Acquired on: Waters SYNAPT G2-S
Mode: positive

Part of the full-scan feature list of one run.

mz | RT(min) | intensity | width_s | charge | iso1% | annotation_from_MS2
854.655 | 13.09 | 6.5e2 | 12 | - | - |
383.329 | 13.13 | 3.7e4 | 114 | - | - | C27H43O+
716.526 | 13.13 | 5.0e3 | 52 | - | - |
522.595 | 13.13 | 2.8e3 | 14 | - | - |
523.597 | 13.13 | 1.7e3 | 10 | - | - |
99.969 | 13.13 | 1.2e3 | 84 | - | - |
441.295 | 13.13 | 1.2e3 | 68 | - | - |
958.692 | 13.13 | 1.1e3 | 19 | - | - |
829.608 | 13.13 | 9.1e2 | 78 | - | - |
805.566 | 13.13 | 9.1e2 | 50 | - | - |
917.679 | 13.13 | 8.0e2 | 29 | - | - |
758.551 | 13.13 | 7.1e2 | 35 | - | - |
980.683 | 13.13 | 7.1e2 | 27 | - | - |
853.557 | 13.13 | 6.9e2 | 33 | - | - |
325.211 | 13.16 | 2.4e3 | 137 | - | - |
789.554 | 13.16 | 1.4e3 | 66 | - | - |
719.539 | 13.16 | 9.7e2 | 21 | - | - |
753.593 | 13.16 | 9.6e2 | 16 | - | - |
803.557 | 13.16 | 9.4e2 | 23 | - | - |
954.667 | 13.16 | 8.7e2 | 27 | - | - |
752.578 | 13.16 | 7.8e2 | 21 | - | - |
632.470 | 13.16 | 7.6e2 | 54 | - | - |
457.270 | 13.16 | 7.5e2 | 29 | - | - |
631.563 | 13.16 | 6.5e2 | 27 | - | - |
269.098 | 13.20 | 4.4e4 | 14 | 1 | 16 | 2,4-Diethyl-thioxanthen-9-one, C17H16OS [M+H]+
241.067 | 13.20 | 1.6e3 | 25 | - | - |
802.582 | 13.20 | 1.2e3 | 59 | - | - |
624.626 | 13.20 | 1.1e3 | 93 | - | - |
841.568 | 13.20 | 1.0e3 | 20 | - | - |
676.532 | 13.20 | 9.7e2 | 42 | - | - |
943.724 | 13.20 | 9.3e2 | 19 | 1 | 77 |
952.636 | 13.20 | 8.7e2 | 42 | - | - |
519.331 | 13.20 | 7.8e2 | 19 | - | - |
927.642 | 13.20 | 7.8e2 | 37 | - | - |
705.523 | 13.20 | 7.7e2 | 27 | - | - |
999.682 | 13.20 | 6.6e2 | 12 | - | - |
668.614 | 13.23 | 2.9e3 | 12 | 1 | 52 |
638.605 | 13.23 | 2.3e3 | 16 | 1 | 47 |
800.546 | 13.23 | 1.9e3 | 80 | - | - |
831.570 | 13.23 | 1.3e3 | 49 | - | - |
927.631 | 13.23 | 9.6e2 | 44 | - | - |
979.651 | 13.23 | 7.9e2 | 46 | - | - |
936.734 | 13.23 | 7.5e2 | 27 | - | - |
843.588 | 13.23 | 6.6e2 | 31 | - | - |
851.609 | 13.29 | 1.2e3 | 18 | - | - |
815.577 | 13.29 | 9.5e2 | 23 | - | - |
192.124 | 13.29 | 9.3e2 | 89 | - | - |
935.652 | 13.29 | 8.9e2 | 43 | - | - |
536.163 | 13.29 | 8.8e2 | 43 | - | - |
297.216 | 13.29 | 8.2e2 | 91 | - | - |
606.545 | 13.29 | 7.6e2 | 25 | - | - |
631.466 | 13.32 | 1.6e3 | 78 | - | - |
896.459 | 13.32 | 1.3e3 | 16 | - | - |
642.515 | 13.32 | 1.2e3 | 37 | - | - |
951.635 | 13.32 | 1.1e3 | 25 | - | - |
788.548 | 13.32 | 9.3e2 | 56 | - | - |
796.577 | 13.32 | 8.9e2 | 25 | - | - |
749.507 | 13.32 | 8.5e2 | 45 | - | - |
507.365 | 13.32 | 7.8e2 | 62 | - | - |
659.533 | 13.36 | 1.8e3 | 75 | 1 | 59 |
311.256 | 13.36 | 1.5e3 | 91 | - | - |
869.593 | 13.36 | 1.1e3 | 14 | - | - |
883.703 | 13.36 | 7.9e2 | 27 | - | - |
774.522 | 13.36 | 7.1e2 | 17 | - | - |
861.619 | 13.36 | 6.7e2 | 19 | - | - |
720.539 | 13.36 | 6.4e2 | 14 | - | - |
790.586 | 13.39 | 1.0e3 | 35 | 1 | 75 |
792.628 | 13.39 | 9.1e2 | 21 | - | - |
812.603 | 13.39 | 8.7e2 | 48 | - | - |
775.524 | 13.39 | 8.1e2 | 21 | - | - |
808.655 | 13.39 | 7.6e2 | 21 | - | - |
796.612 | 13.42 | 2.1e3 | 33 | 1 | 68 |
954.650 | 13.42 | 1.4e3 | 60 | - | - |
759.571 | 13.42 | 1.3e3 | 16 | - | - |
775.544 | 13.42 | 1.2e3 | 46 | - | - |
869.577 | 13.42 | 1.0e3 | 49 | - | - |
706.481 | 13.42 | 1.0e3 | 23 | - | - |
867.623 | 13.42 | 9.7e2 | 71 | - | - |
153.113 | 13.48 | 2.6e3 | 88 | - | - |
693.539 | 13.48 | 2.5e3 | 39 | 1 | 25 |
111.091 | 13.48 | 2.3e3 | 50 | - | - |
136.087 | 13.48 | 2.2e3 | 16 | - | - |
151.097 | 13.48 | 2.1e3 | 80 | - | - |
124.087 | 13.48 | 2.0e3 | 99 | - | - |
816.699 | 13.48 | 2.0e3 | 105 | - | - |
112.087 | 13.48 | 2.0e3 | 78 | - | - |
149.081 | 13.48 | 1.9e3 | 23 | - | - |
122.071 | 13.48 | 1.8e3 | 101 | - | - |
138.102 | 13.48 | 1.8e3 | 27 | - | - |
97.969 | 13.48 | 1.8e3 | 10 | - | - |
155.129 | 13.48 | 1.5e3 | 45 | - | - |
969.643 | 13.48 | 1.4e3 | 41 | - | - |
940.693 | 13.48 | 1.4e3 | 46 | - | - |
786.587 | 13.48 | 1.3e3 | 62 | 1 | 77 |
721.571 | 13.48 | 1.2e3 | 42 | - | - |
126.102 | 13.48 | 1.2e3 | 86 | - | - |
951.624 | 13.48 | 1.2e3 | 31 | - | - |
684.556 | 13.48 | 1.1e3 | 53 | - | - |
150.102 | 13.48 | 1.1e3 | 70 | - | - |
190.108 | 13.48 | 1.0e3 | 45 | - | - |
